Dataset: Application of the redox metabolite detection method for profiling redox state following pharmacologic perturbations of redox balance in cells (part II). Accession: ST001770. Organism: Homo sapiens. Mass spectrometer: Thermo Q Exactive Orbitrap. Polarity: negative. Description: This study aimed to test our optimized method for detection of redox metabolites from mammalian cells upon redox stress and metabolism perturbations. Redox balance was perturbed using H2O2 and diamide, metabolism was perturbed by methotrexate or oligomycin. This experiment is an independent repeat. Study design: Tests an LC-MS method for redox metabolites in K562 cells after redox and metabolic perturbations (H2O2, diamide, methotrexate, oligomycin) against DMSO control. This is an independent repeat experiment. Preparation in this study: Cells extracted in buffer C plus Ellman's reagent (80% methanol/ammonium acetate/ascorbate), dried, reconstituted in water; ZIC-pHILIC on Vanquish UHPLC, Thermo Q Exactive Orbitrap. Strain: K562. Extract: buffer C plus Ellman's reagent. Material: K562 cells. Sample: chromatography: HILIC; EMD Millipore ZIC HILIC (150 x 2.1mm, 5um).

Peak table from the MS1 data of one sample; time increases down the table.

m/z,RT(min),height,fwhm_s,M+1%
580.959,11.38,5.7e4,14,-
370.980,11.42,6.7e5,11,7
402.012,11.42,3.0e5,17,-
117.019,11.42,2.6e5,200,-
368.060,11.42,2.2e5,11,10
282.963,11.42,1.6e5,12,-
304.945,11.42,1.3e5,20,-
338.990,11.42,1.2e5,14,-
361.019,11.42,1.2e5,17,-
557.998,11.42,7.5e4,10,13
427.006,11.42,6.6e4,9,-
744.088,11.45,3.6e5,15,24
241.060,11.45,1.6e5,25,-
206.968,11.45,8.0e4,24,-
723.918,11.45,8.0e4,15,-
282.954,11.45,7.7e4,13,-
440.133,11.49,3.7e5,13,23
371.539,11.49,3.2e5,15,28
219.563,11.49,2.5e5,13,27
395.024,11.49,1.4e5,23,-
197.997,11.49,1.2e5,9,-
353.009,11.49,8.9e4,14,-
289.068,11.49,8.6e4,12,-
135.036,11.49,8.1e4,28,-
206.031,11.49,6.9e4,17,-
297.883,11.53,1.2e5,50,-
321.056,11.53,9.2e4,7,-
402.922,11.53,8.0e4,20,-
136.965,11.53,7.5e4,28,-
643.120,11.56,1.8e5,14,19
149.009,11.60,2.5e5,15,-
336.888,11.60,1.6e5,25,-
220.900,11.60,9.4e4,27,-
151.040,11.60,8.8e4,76,-
146.046,11.64,2.5e5,13,-
158.944,11.64,1.1e5,26,-
190.036,11.64,1.0e5,13,-
434.865,11.64,9.1e4,24,-
239.140,11.64,6.5e4,45,-
136.962,11.64,6.1e4,39,-
532.842,11.64,5.6e4,22,-
94.981,11.67,1.0e6,26,-
367.053,11.67,2.6e5,31,-
465.983,11.67,1.6e5,20,19
338.067,11.67,1.4e5,10,-
385.064,11.67,8.5e4,31,9
161.009,11.67,7.1e4,94,-
197.977,11.71,1.4e5,17,-
197.996,11.71,1.3e5,20,-
122.968,11.71,6.5e4,33,-
143.035,11.71,6.5e4,57,-
221.031,11.71,6.3e4,12,-
212.003,11.71,6.1e4,63,-
118.041,11.71,6.0e4,83,-
187.025,11.71,5.7e4,9,-
374.998,11.74,5.4e5,12,13
409.100,11.74,8.7e4,14,-
192.920,11.74,7.2e4,24,-
224.916,11.74,6.2e4,23,-
254.876,11.74,5.7e4,13,-
384.912,11.76,7.4e4,8,-
359.003,11.78,3.8e5,12,11
633.130,11.78,2.4e5,13,23
236.024,11.78,1.9e5,11,-
562.949,11.78,1.6e5,13,18
205.036,11.78,1.6e5,17,-
352.969,11.78,1.5e5,15,-
264.952,11.78,9.8e4,11,-
286.934,11.78,9.6e4,10,-
148.965,11.78,8.0e4,13,-
260.893,11.78,6.6e4,4,-
279.036,11.78,6.3e4,14,-
328.990,11.78,6.1e4,16,-
343.008,11.80,1.7e5,11,15
334.958,11.82,6.8e5,11,8
377.014,11.82,5.6e5,14,10
452.083,11.82,2.2e5,11,17
244.953,11.82,1.4e5,9,-
617.155,11.82,1.2e5,11,27
293.534,11.82,9.9e4,9,-
731.108,11.82,9.3e4,13,-
225.538,11.82,7.7e4,8,-
156.943,11.82,6.5e4,31,-
347.003,11.82,6.0e4,8,-
305.069,11.85,6.1e5,12,24
588.077,11.85,5.5e5,13,20
179.020,11.85,2.8e5,15,-
313.005,11.85,1.0e5,17,-
275.089,11.85,9.5e4,10,-
100.988,11.85,7.4e4,24,-
709.126,11.85,6.3e4,15,-
265.020,11.89,1.6e5,11,-
208.947,11.89,8.1e4,11,-
91.022,11.93,8.3e5,13,-
273.002,11.93,1.3e5,8,-
395.024,11.93,1.1e5,11,-
186.965,11.93,9.4e4,13,-
542.890,11.93,8.4e4,9,-
300.951,11.93,5.9e4,13,-
722.874,11.93,5.7e4,9,-
602.921,11.95,3.6e5,8,-
338.005,11.95,7.8e4,20,-
610.906,11.95,5.7e4,8,-
261.073,11.96,4.1e5,11,13
90.971,11.96,3.3e5,181,-
520.908,11.96,3.0e5,13,-
323.029,11.96,3.0e5,16,9
504.946,11.96,2.8e5,6,-
247.057,11.96,2.7e5,9,-
493.947,11.96,2.4e5,10,39
111.020,11.96,1.4e5,20,-
501.935,11.96,1.3e5,8,-
526.910,11.96,1.2e5,14,23
618.888,11.96,1.1e5,9,-
496.989,11.96,8.9e4,16,-
553.926,11.96,8.6e4,9,44
176.927,11.96,8.1e4,13,-
561.913,11.96,7.4e4,8,-
359.990,11.96,7.4e4,13,-
594.927,11.96,7.3e4,7,-
158.925,11.96,6.9e4,26,-
603.910,11.96,6.9e4,11,-
512.923,11.96,6.1e4,5,-
275.018,11.98,7.8e5,13,7
264.943,11.98,5.2e5,11,-
392.904,11.98,1.4e5,20,22
370.970,11.98,6.8e4,7,-
251.962,12.00,1.0e6,17,20
282.953,12.00,5.6e5,8,-
372.986,12.00,3.7e5,15,8
306.998,12.00,2.9e5,9,8
194.937,12.00,2.8e5,11,-
304.982,12.00,2.4e5,8,-
229.047,12.00,8.9e4,11,-
988.913,12.00,8.7e4,17,-
482.997,12.00,7.2e4,13,-
482.989,12.00,6.1e4,9,-
272.992,12.02,4.7e5,9,8
624.895,12.02,1.0e5,13,22
522.942,12.02,6.4e4,14,-
94.981,12.04,9.6e5,24,-
98.956,12.04,8.2e5,7,-
602.912,12.04,5.0e5,11,-
442.018,12.04,4.1e5,19,16
268.997,12.04,2.3e5,12,-
204.999,12.04,1.1e5,17,-
302.967,12.04,5.9e4,10,-
618.879,12.06,1.4e5,10,-
700.883,12.07,1.5e5,17,-
966.937,12.07,1.3e5,15,-
580.930,12.07,9.8e4,11,-
308.048,12.07,7.8e4,14,-
232.875,12.07,6.1e4,13,-
118.942,12.11,5.5e5,17,-
336.859,12.11,5.0e5,12,-
195.927,12.11,5.0e5,13,-
290.968,12.11,3.0e5,13,11
97.959,12.11,2.8e5,13,-
218.905,12.11,2.3e5,13,-
96.957,12.11,2.1e5,13,-
194.918,12.11,1.8e5,11,-
314.877,12.11,1.8e5,8,-
96.963,12.11,1.6e5,13,-
174.938,12.11,1.6e5,20,-
252.960,12.11,1.4e5,18,-
722.865,12.11,1.4e5,9,-
314.865,12.11,9.3e4,10,-
456.809,12.11,8.5e4,13,-
603.900,12.11,8.5e4,9,-
434.826,12.11,6.6e4,8,-
716.850,12.11,6.5e4,9,-
156.939,12.11,6.4e4,13,-
338.855,12.11,6.1e4,12,-
79.957,12.11,6.0e4,11,-
450.791,12.11,6.0e4,9,-
241.012,12.11,5.9e4,27,-
330.842,12.13,2.7e5,10,-
539.985,12.13,6.4e4,13,-
138.971,12.14,6.8e5,15,-
176.917,12.14,4.6e5,13,-
98.964,12.14,3.9e5,13,-
388.936,12.14,1.7e5,9,-
415.956,12.14,1.6e5,21,-
152.918,12.14,1.3e5,17,-
676.860,12.14,1.0e5,10,-
232.884,12.14,8.1e4,12,-
185.155,12.14,7.9e4,100,-
492.933,12.16,2.1e5,16,-
85.030,12.18,4.0e5,15,-
556.908,12.18,3.4e5,10,7
158.127,12.18,8.1e4,102,-
844.943,12.18,6.7e4,11,-
436.957,12.22,8.7e5,12,6
168.991,12.22,4.0e5,22,-
186.005,12.22,2.4e5,17,-
340.994,12.22,2.4e5,22,-
578.889,12.22,8.9e4,10,-
699.898,12.22,6.1e4,9,-
458.938,12.24,4.4e5,13,11
259.023,12.24,2.1e5,18,-
